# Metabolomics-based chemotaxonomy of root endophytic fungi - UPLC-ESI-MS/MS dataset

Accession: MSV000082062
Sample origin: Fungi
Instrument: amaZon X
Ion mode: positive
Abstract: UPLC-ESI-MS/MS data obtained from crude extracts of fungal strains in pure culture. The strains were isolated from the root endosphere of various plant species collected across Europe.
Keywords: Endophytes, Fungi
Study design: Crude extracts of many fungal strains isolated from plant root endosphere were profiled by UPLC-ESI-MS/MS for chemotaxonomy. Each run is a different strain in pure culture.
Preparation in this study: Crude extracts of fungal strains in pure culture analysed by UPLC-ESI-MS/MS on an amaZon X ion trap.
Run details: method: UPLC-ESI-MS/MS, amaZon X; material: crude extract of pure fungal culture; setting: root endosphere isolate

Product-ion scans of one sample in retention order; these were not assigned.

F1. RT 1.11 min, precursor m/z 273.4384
strong (>30%): 256.1080 255.1963 254.9229 245.1803 241.9707 213.1254 202.8968 200.1436 198.9427 189.1471 187.0585 186.1472 175.0301 159.0396

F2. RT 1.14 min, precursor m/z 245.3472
strong (>30%): 227.0344 217.0840 209.1402 201.1303 199.9281 186.1629 156.9169 111.0394
medium (5-30%): 228.9278 198.9279 189.2403 185.1468 182.9927 120.1022

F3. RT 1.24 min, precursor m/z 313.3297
strong (>30%): 296.1555 295.1464 278.9908 276.0173 253.0241 226.0371 123.0578
medium (5-30%): 297.1735 280.9591 267.9906 227.0552 211.0534 159.0217 125.0154

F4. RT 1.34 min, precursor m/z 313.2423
strong (>30%): 297.2024 296.3109 295.1216 278.0219 277.1437 268.9626 267.0933 257.2159 256.0356 246.9611 237.2305 222.9594 214.9468 123.0638

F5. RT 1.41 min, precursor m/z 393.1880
strong (>30%): 377.1242 376.1541 375.2646 374.2109 352.0974 335.1810 279.0195 269.1624 268.1053 209.1384 148.9553
medium (5-30%): 359.9910 334.1270 267.1072

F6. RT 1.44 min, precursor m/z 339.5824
strong (>30%): 322.2160 321.1911 315.8036 295.0865 265.2680 216.9906
medium (5-30%): 327.1469 279.9839 279.0110 276.9594 266.1695 240.0178 232.9280 226.8998

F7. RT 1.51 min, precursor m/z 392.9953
strong (>30%): 268.1523 148.9783
medium (5-30%): 375.2982 373.3228 335.1397 331.1981 323.3105 294.1855 291.2527 279.0633 269.1312 261.8373 227.1467 223.1150

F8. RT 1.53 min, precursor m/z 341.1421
strong (>30%): 337.9325 332.8605 323.2209 322.9848 322.1667 321.1662 320.6784 304.3258 283.1158 253.0529 247.2254 149.9907 135.0697 123.1407

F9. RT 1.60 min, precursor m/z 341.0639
strong (>30%): 325.1071 323.0519 322.0829 321.2258 311.1893 285.0851 281.9935 268.0531 247.0499 226.0531 199.1513 111.0629
medium (5-30%): 280.1689 265.3162

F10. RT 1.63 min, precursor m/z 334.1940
strong (>30%): 319.6786 318.8794 317.0589 316.1041 315.0413 314.2253 312.0457 299.0387 297.1395 263.9280 259.7718 249.8965 210.9594 164.9597

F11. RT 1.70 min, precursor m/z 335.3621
strong (>30%): 319.3052 318.9487 317.2586 316.0309 278.9602 262.0220 249.9279 245.9636 238.0728 237.0238 226.0468 207.0724 188.9596 151.0524

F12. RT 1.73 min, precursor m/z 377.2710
strong (>30%): 374.6719 337.0132 251.0993 197.0964
medium (5-30%): 361.2811 360.0426 359.0860 357.9574 307.2063 271.1967 252.1453 225.1136 171.1162 159.2028

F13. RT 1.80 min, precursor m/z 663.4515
strong (>30%): 607.2817 552.2700 551.2761 495.2117
medium (5-30%): 645.9168 644.0663 636.0236 608.2114 607.4780 601.6157 553.2294 496.2656 336.1332 334.1705

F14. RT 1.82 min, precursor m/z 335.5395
strong (>30%): 332.0944 326.2094 318.0928 316.9490 316.0844 312.7783 310.1347 297.9857 293.0847 236.9106 212.0090
medium (5-30%): 319.0587 280.0222 256.3031

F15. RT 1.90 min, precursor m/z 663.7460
strong (>30%): 607.2963 552.3006 551.2631 495.2596
medium (5-30%): 618.0879 617.0666 608.3533 602.3968 591.6469 553.0867 497.1962 496.0464 490.8965 335.1139

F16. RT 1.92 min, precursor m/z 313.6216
strong (>30%): 296.3466 295.2133 294.9357 267.2397 257.2106 255.9747 254.9282 252.9667 243.2437 239.2095 199.8655 144.9596 125.0846 123.1322

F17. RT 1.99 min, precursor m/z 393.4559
strong (>30%): 335.2409 268.1391 267.1265
medium (5-30%): 389.8755 377.1986 376.1240 375.3232 375.1401 374.2129 349.1725 270.1365 269.0934 253.0634 251.2558

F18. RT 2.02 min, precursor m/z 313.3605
strong (>30%): 297.0777 295.1362 294.8521 290.9591 278.2095 276.8344 276.1109 270.9905 255.1328 225.1156 187.8343 172.1673 151.1753 108.9998

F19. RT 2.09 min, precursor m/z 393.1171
strong (>30%): 268.1302 149.0059
medium (5-30%): 377.1480 373.9492 371.6653 369.8605 335.1928 269.1166 267.1616 266.8969 251.1113 227.0437 225.1968 167.0125

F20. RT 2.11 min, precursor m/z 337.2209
strong (>30%): 335.2050 329.0219 318.9911 308.0830 280.0531 267.7236 253.0165 240.1544 239.1445 226.0318 212.0427 199.0534 169.9282 130.1117

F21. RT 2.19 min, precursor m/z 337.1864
strong (>30%): 319.0526 318.1751 317.1591 304.0536 303.1818 301.0632 292.0234 281.1322 277.0217 275.9417 237.2749 226.9922 222.0338 107.1465

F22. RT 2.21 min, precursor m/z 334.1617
strong (>30%): 331.0926 317.1476 315.2048 314.2321 311.7177 298.9538 253.0220 238.0586 175.0639 152.0533
medium (5-30%): 316.2061 264.0677 223.9740 125.9281

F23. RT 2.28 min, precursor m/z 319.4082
strong (>30%): 301.0303 283.0930
medium (5-30%): 306.3498 305.0845 301.9597 300.2936 277.0012 267.0562 265.0842 255.0782 245.0528 232.1039 231.0128 217.0211

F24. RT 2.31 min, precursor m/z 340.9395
strong (>30%): 325.0274 323.1372 322.2246 321.0909 314.0218 303.8656 299.1157 285.2625 284.1459 265.0597 247.0842 205.1293 167.0170 112.8624

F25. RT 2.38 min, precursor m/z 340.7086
strong (>30%): 323.1490 322.1736 293.9278 286.1470 265.1674 187.0956
medium (5-30%): 333.3657 295.7406 285.1933 248.0842 247.1469 225.0219 163.1037 113.0844

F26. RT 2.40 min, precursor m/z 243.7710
strong (>30%): 225.1746 215.0340 123.1055 102.1310
medium (5-30%): 227.9280 226.0844 216.0219 201.0547 197.2010 184.9904 173.1108 135.0141 132.1470 130.9908

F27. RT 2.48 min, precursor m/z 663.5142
strong (>30%): 607.2673 551.2893
medium (5-30%): 641.0201 631.4282 617.7419 608.1626 553.3678 552.4071 549.2367 496.2597 495.3090 425.8344 339.0533 333.2094

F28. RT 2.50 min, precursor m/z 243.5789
strong (>30%): 225.1191 215.1357 207.0293 187.1392 123.1638 102.0469
medium (5-30%): 229.0219 224.8911 224.1781 201.1499 196.9594 180.9281 128.0844 103.0844

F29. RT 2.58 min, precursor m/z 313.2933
strong (>30%): 297.0823 296.3502 296.1246 295.2631 294.1136 292.8031 274.1469 268.1779 267.0590 258.1940 257.1716 215.0532 189.0569 172.1300

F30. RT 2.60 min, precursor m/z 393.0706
strong (>30%): 375.2423 268.1357
medium (5-30%): 377.2356 374.2090 335.1108 331.9573 278.9938 278.7552 267.1183 266.0471 265.2176 237.0562 167.0385 148.9634

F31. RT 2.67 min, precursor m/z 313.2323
strong (>30%): 296.3436 295.9279 295.2390 294.1714 279.2118 277.1453 255.1980 237.1591 227.0219 221.1845 219.0941 172.1491 149.0559 123.1134

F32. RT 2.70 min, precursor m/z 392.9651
strong (>30%): 372.9839 269.1432 268.2881 268.0925 267.1460 148.9991
medium (5-30%): 384.4100 376.2543 375.0536 374.0184 349.9505 335.2664 328.7983 278.9938

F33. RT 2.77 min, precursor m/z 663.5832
strong (>30%): 607.2911 551.3013
medium (5-30%): 652.9945 631.3773 615.2334 608.3083 607.5305 584.9616 553.2747 552.2089 496.2369 495.0956 449.1759 334.0901

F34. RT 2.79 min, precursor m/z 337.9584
strong (>30%): 321.1920 319.9683 318.9691 303.2213 291.1171 265.1337 255.0318 226.9846 222.9738 222.1086 216.9515 213.9908 208.0847 197.9541

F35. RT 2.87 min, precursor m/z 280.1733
strong (>30%): 208.0254 205.0104 202.0157 187.0326 177.0923
medium (5-30%): 262.0322 248.0175 220.1005 179.0318 178.0738 176.0845 163.0347 161.0552 145.0217

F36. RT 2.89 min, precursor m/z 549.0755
strong (>30%): 530.9949 439.0268 438.0370
medium (5-30%): 532.0275 530.0027 521.0104 506.0149 504.9657 502.9990 441.0657 440.0368
weak (<5%): 451.0182 412.9935 411.0086

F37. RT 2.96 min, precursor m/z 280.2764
strong (>30%): 208.0548 205.0480 202.0437 187.0528 177.0348
medium (5-30%): 249.0341 248.0096 220.0443 179.0927 178.0989 176.0752 163.0530 161.0666 159.0872

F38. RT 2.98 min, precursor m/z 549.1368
strong (>30%): 531.0128 439.0186 438.0472
medium (5-30%): 531.9703 529.9615 520.9674 519.9564 503.0040 501.9402 478.9765 452.0306 440.0606 412.9007 411.0319

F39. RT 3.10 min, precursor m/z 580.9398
strong (>30%): 335.1183 302.0371
medium (5-30%): 549.9371 548.9004 544.9615 535.9889 532.2274 516.0554 334.2027 334.0239 333.1235 332.0537 303.9600 303.0735

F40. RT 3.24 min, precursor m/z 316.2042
strong (>30%): 299.0615 298.0134 297.1699 196.0257 111.1076 102.0358
medium (5-30%): 298.2206 296.2385 287.1765 269.2062 240.0530 235.9283 213.0532 185.2402

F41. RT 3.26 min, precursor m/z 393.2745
strong (>30%): 335.1830 268.1327
medium (5-30%): 380.0876 376.2477 373.9980 352.7888 347.1473 305.3031 280.0471 267.0677 250.9509 199.1025 179.1780 148.9613

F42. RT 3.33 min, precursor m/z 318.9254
strong (>30%): 301.1942 300.9896 299.1451 283.0879 272.0912 267.0170 257.9936 230.9470
medium (5-30%): 316.9850 300.1993 287.0217 273.1647 259.0405 205.0370

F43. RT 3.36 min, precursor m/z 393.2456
strong (>30%): 376.2166 335.2131 302.0934 269.0990 268.1543
medium (5-30%): 379.8030 377.3869 375.0708 374.0053 333.0741 314.3671 211.0959 197.1308 148.9942

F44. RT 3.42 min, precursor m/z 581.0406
strong (>30%): 302.0211
medium (5-30%): 335.0895 303.0203 272.0606 269.9839
weak (<5%): 566.7725 549.0360 543.1799 348.6978 333.1502 301.0195 273.0415 271.0169 254.0652

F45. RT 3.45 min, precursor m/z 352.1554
strong (>30%): 334.0764 248.8944 248.0096 224.0251 208.0371 165.0754
medium (5-30%): 335.0762 333.1656 310.9973 224.9975 189.0421 174.0681 161.0599 159.0642

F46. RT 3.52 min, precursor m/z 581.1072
strong (>30%): 302.0150
medium (5-30%): 562.9371 335.1104 303.0028 301.6777 271.9905 270.9948 253.9968 213.0137 198.9270
weak (<5%): 543.8389 333.0879 270.0049 228.0482

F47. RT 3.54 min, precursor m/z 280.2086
strong (>30%): 262.0417 208.0466 205.0030 202.1012 187.0547 186.0944 179.0597 177.0385
medium (5-30%): 247.9735 220.0447 203.0495 161.0333 159.0425 137.1075

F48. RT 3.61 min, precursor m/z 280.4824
strong (>30%): 263.1619 261.0201 208.0646 205.0329 202.0476 187.0869 179.0702 161.0170
medium (5-30%): 261.9399 234.0581 216.9978 203.1158 177.0116 169.0757

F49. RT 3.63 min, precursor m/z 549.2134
strong (>30%): 533.1329 532.9372 532.0800 531.0073 530.0150 514.1199 512.0054 494.5847 492.1468 470.0223 432.0920 339.0297 283.0220
medium (5-30%): 281.0747

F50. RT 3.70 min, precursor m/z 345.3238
strong (>30%): 313.0502
medium (5-30%): 327.1575 314.0771 169.0753
weak (<5%): 328.0136 170.0042

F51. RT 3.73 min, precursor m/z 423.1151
strong (>30%): 406.1330 405.0109 403.9939 400.2190 389.1402 379.1447 361.9280 351.0219 288.9143 267.0168 245.9287 238.9837 203.1469 138.0530

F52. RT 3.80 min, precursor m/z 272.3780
strong (>30%): 254.0797
medium (5-30%): 255.1705 254.9658 253.0549 252.0816 227.1619 211.0910 159.0947
weak (<5%): 226.0744 217.1173 214.1153 174.0787 145.0376 144.1063

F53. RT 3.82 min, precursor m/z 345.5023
strong (>30%): 313.0623
medium (5-30%): 329.0533 328.1592 327.0817 326.0825 325.7915 324.2997 317.8825 314.1618 303.9854 285.1876 244.1608 201.1948 169.0556

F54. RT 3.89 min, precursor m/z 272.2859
strong (>30%): 256.1648 254.9694 254.2854 254.0314 253.1160 251.9345 244.0844 183.0628
medium (5-30%): 247.8967 235.1262 227.1471 225.1157 210.9887 205.1251

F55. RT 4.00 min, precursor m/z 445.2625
strong (>30%): 429.1074 428.0798 427.0406 426.1980 401.0882 239.1684 177.0421 133.0931
medium (5-30%): 401.4335 358.1220 339.1434 215.0559 195.0312 189.0151

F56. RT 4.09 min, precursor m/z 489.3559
strong (>30%): 445.1896 401.1924 383.1411 339.1401 295.0947 251.0902 215.0585 189.0559 177.0999 145.0927
medium (5-30%): 239.0679 233.0063 221.0738 195.1080

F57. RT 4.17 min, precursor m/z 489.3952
strong (>30%): 445.2268 383.1424 339.1164 295.0909 239.0487 177.1120
medium (5-30%): 429.1125 283.0986 251.0680 220.9901 215.1052 195.1474 189.0735 171.0830

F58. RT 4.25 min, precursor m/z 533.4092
strong (>30%): 489.2061 445.2058 427.2453 383.1174 339.1392 295.0371 283.1542 239.1631 215.0659 189.0285 177.0842
medium (5-30%): 515.2354 401.1358 195.0472

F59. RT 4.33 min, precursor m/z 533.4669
strong (>30%): 515.2689 489.2062 445.1367 339.1098 327.0758 295.0767 283.1463 251.0809 239.0485 221.0554 215.0407 189.0293 177.0483
medium (5-30%): 490.2138

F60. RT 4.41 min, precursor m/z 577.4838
strong (>30%): 560.2219 534.2635 533.1777 489.1315 427.1742 383.1603 371.2922 339.2215 295.2255 283.1029 239.1110 215.2092 189.0864 177.0275
